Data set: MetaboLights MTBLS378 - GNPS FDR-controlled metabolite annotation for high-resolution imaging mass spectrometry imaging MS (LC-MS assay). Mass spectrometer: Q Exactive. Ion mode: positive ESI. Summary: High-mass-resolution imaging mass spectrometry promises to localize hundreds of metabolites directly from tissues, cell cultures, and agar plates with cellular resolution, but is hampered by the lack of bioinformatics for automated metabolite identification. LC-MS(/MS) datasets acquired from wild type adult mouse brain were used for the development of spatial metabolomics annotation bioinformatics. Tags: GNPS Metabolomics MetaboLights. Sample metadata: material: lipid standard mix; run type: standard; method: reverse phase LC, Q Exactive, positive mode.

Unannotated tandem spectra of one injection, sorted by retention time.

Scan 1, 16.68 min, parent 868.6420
**Weak (below 10%)** 125.000
**Strong (above 10% of base peak)** 868.652, 184.073, 86.097

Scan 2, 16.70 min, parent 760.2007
**Weak (below 10%)** 655.108, 344.976, 225.043, 221.085, 185.077, 125.000, 71.030
**Strong (above 10% of base peak)** 653.124, 637.093, 478.961, 460.951, 299.062, 239.095, 184.073, 167.055, 149.045, 91.058, 86.097, 73.048

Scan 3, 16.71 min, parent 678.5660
**Weak (below 10%)** 185.077
**Strong (above 10% of base peak)** 678.565, 615.500, 184.073, 86.097

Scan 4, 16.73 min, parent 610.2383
**Weak (below 10%)** 311.097, 299.062, 184.073, 91.058
**Strong (above 10% of base peak)** 533.154, 237.079

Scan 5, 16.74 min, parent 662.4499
**Strong (above 10% of base peak)** 662.449, 560.502, 184.073, 142.948, 124.938

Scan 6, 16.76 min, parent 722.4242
**Weak (below 10%)** 722.423, 125.000
**Strong (above 10% of base peak)** 185.077, 184.073, 86.097

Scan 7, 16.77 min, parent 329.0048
**Strong (above 10% of base peak)** 252.998, 176.990, 174.993, 98.985

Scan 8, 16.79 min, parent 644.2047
**Weak (below 10%)** 86.097
**Strong (above 10% of base peak)** 644.206, 626.484, 546.504, 264.268, 237.079, 184.073, 142.948, 124.938

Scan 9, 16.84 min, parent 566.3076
**Weak (below 10%)** 86.097
**Strong (above 10% of base peak)** 566.309, 184.073

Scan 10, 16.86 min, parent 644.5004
**Weak (below 10%)** 644.500
**Strong (above 10% of base peak)** 626.491, 546.516, 264.269, 184.073, 86.097

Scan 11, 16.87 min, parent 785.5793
**Weak (below 10%)** 125.000
**Strong (above 10% of base peak)** 785.580, 186.078, 185.077, 184.073, 86.097

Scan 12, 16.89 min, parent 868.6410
**Weak (below 10%)** 125.000
**Strong (above 10% of base peak)** 868.646, 184.073, 86.097

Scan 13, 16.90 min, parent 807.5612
**Weak (below 10%)** 185.077, 146.982, 125.000, 60.082
**Strong (above 10% of base peak)** 807.560, 184.073, 86.097

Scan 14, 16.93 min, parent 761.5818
**Weak (below 10%)** 125.000
**Strong (above 10% of base peak)** 761.581, 184.073, 86.097

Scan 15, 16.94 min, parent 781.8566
**Weak (below 10%)** 125.000
**Strong (above 10% of base peak)** 184.073, 86.097

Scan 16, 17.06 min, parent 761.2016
**Weak (below 10%)** 461.951, 372.101, 371.101, 360.028, 359.029, 286.011, 225.042, 223.063, 185.078, 149.044, 125.000
**Strong (above 10% of base peak)** 761.203, 654.124, 638.094, 300.062, 299.061, 285.010, 184.073, 167.055, 91.058, 86.097, 73.048

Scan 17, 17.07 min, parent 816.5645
**Weak (below 10%)** 798.555, 186.078, 125.000
**Strong (above 10% of base peak)** 816.570, 185.077, 184.073, 86.097

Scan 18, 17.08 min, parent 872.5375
**Weak (below 10%)** 185.077, 125.000
**Strong (above 10% of base peak)** 872.538, 804.552, 184.073, 146.982, 86.097

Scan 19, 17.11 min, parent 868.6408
**Weak (below 10%)** 125.000
**Strong (above 10% of base peak)** 868.650, 184.073, 86.097

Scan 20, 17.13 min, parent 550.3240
**Weak (below 10%)** 356.288, 247.960, 239.096, 184.074
**Strong (above 10% of base peak)** 550.324, 448.375, 142.948, 124.938

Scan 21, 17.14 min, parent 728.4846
**Weak (below 10%)** 209.074, 125.000, 60.082
**Strong (above 10% of base peak)** 184.073, 86.097

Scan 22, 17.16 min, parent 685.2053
**Weak (below 10%)** 125.000, 91.058
**Strong (above 10% of base peak)** 685.208, 184.073, 86.097

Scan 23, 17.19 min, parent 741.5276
**Weak (below 10%)** 125.001, 72.017
**Strong (above 10% of base peak)** 184.073, 162.956, 86.097

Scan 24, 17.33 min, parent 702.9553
**Weak (below 10%)** 125.000
**Strong (above 10% of base peak)** 184.073, 86.097

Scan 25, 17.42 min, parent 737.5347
**Weak (below 10%)** 125.000
**Strong (above 10% of base peak)** 737.536, 184.073, 86.097

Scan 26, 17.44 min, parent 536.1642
**Weak (below 10%)** 415.036, 359.028, 239.095, 225.043, 223.064
**Strong (above 10% of base peak)** 536.165, 519.139, 503.108, 344.976, 299.062, 281.050, 167.055, 149.045, 91.058, 73.048

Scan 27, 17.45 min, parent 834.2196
**Weak (below 10%)** 834.217, 653.123, 637.092, 460.951, 418.995, 299.062, 239.095, 185.077, 125.000
**Strong (above 10% of base peak)** 727.143, 711.111, 534.970, 225.042, 223.064, 184.073, 167.055, 149.045, 91.058, 86.097, 73.048

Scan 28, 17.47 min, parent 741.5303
**Weak (below 10%)** 185.078, 125.000
**Strong (above 10% of base peak)** 184.073, 162.955, 86.097

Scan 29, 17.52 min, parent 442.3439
**Weak (below 10%)** 305.012, 294.678, 202.065, 189.882, 99.900, 68.889
**Strong (above 10% of base peak)** 442.344, 144.139

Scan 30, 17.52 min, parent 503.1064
**Weak (below 10%)** 415.037, 359.028, 283.030, 221.084
**Strong (above 10% of base peak)** 503.107, 344.976, 299.062, 281.051, 239.095, 167.055, 149.045, 91.058, 73.048

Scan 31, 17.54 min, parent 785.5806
**Weak (below 10%)** 542.491, 186.077, 125.000, 60.082
**Strong (above 10% of base peak)** 785.590, 185.077, 184.073, 86.097

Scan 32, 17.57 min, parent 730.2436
**Weak (below 10%)** 681.193, 311.098, 210.070, 86.097
**Strong (above 10% of base peak)** 730.245, 237.079, 184.073

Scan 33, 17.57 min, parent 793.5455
**Weak (below 10%)** 185.077, 125.000, 104.108
**Strong (above 10% of base peak)** 793.554, 725.557, 542.490, 184.073, 146.982, 86.097

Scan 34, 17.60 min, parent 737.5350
**Weak (below 10%)** 125.000
**Strong (above 10% of base peak)** 737.537, 184.073, 86.097

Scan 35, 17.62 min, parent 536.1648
**Weak (below 10%)** 415.037, 359.028, 239.094, 225.043, 223.064
**Strong (above 10% of base peak)** 536.165, 519.139, 503.107, 344.976, 299.062, 281.051, 167.055, 149.045, 91.058, 73.048

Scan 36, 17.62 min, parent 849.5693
**Weak (below 10%)** 185.077, 125.000
**Strong (above 10% of base peak)** 849.568, 184.073, 86.097

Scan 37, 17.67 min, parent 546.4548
**Weak (below 10%)** 59.061
**Strong (above 10% of base peak)** 546.454, 70.969, 60.082

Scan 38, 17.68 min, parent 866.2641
**Weak (below 10%)** 579.127, 521.139, 505.105, 360.029, 300.062, 225.043, 223.063, 185.077, 149.045, 125.000
**Strong (above 10% of base peak)** 866.268, 817.213, 447.118, 446.120, 445.120, 373.100, 372.102, 371.102, 361.026, 359.028, 357.068, 356.070, 355.070, 301.059, 299.061, 287.007, 286.010, 285.010, 239.075, 238.080, 237.079, 184.073, 167.055, 91.058, 86.097, 73.048

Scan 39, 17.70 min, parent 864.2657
**Weak (below 10%)** 593.157, 373.081, 344.976, 342.997, 341.018, 303.020, 297.082, 268.978
**Strong (above 10% of base peak)** 864.269, 815.214, 577.126, 519.139, 503.108, 445.120, 429.089, 371.101, 359.028, 355.070, 299.062, 285.010, 281.050, 239.095, 237.079, 225.043, 223.064, 184.073, 167.055, 149.045, 91.058, 86.097, 73.048

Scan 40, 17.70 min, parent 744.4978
**Weak (below 10%)** 185.077, 162.956, 125.000
**Strong (above 10% of base peak)** 184.073, 86.097
